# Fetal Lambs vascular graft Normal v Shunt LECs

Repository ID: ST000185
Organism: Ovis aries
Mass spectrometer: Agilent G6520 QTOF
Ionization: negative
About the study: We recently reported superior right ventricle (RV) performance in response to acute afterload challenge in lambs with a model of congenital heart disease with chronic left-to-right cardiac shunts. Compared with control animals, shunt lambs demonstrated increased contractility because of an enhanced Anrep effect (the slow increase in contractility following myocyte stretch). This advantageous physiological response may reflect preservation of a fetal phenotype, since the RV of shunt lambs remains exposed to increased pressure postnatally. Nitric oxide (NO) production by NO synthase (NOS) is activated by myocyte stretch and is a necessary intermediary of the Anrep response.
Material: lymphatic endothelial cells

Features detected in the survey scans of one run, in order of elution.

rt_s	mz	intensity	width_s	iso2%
1032	532.755	1.9e3	50	-
1032	358.861	1.6e3	28	-
1034	216.997	4.4e3	8	-
1035	412.808	3.1e3	36	-
1035	494.797	2.5e3	34	-
1035	258.864	2.5e3	18	-
1035	194.882	1.5e3	10	-
1036	207.067	1.5e3	7	-
1038	356.840	2.9e3	13	-
1039	196.924	2.5e3	9	-
1039	588.749	2.4e3	30	-
1039	256.885	2.3e3	17	-
1039	610.733	2.0e3	14	-
1039	474.809	1.9e3	30	-
1040	158.929	2.2e3	44	-
1041	274.835	2.5e3	20	-
1042	548.729	1.9e3	16	-
1043	646.706	3.6e3	43	-
1043	412.873	3.2e3	36	-
1043	452.816	2.4e3	33	-
1043	650.705	1.5e3	46	-
1044	234.902	5.0e3	42	-
1045	254.907	4.5e3	41	-
1045	242.966	2.1e3	8	-
1045	258.865	1.9e3	9	-
1045	120.039	1.5e3	42	-
1046	179.009	2.2e3	28	-
1046	312.867	1.9e3	16	-
1047	588.756	2.5e3	11	-
1048	492.779	1.9e3	11	-
1048	470.802	1.6e3	22	-
1048	436.832	1.5e3	14	-
1049	370.827	2.7e3	43	-
1049	252.901	2.3e3	14	-
1049	296.877	1.9e3	11	-
1050	610.740	2.1e3	10	-
1050	196.925	1.9e3	8	-
1050	508.757	1.5e3	44	-
1051	216.997	4.3e3	28	-
1051	708.702	2.0e3	28	-
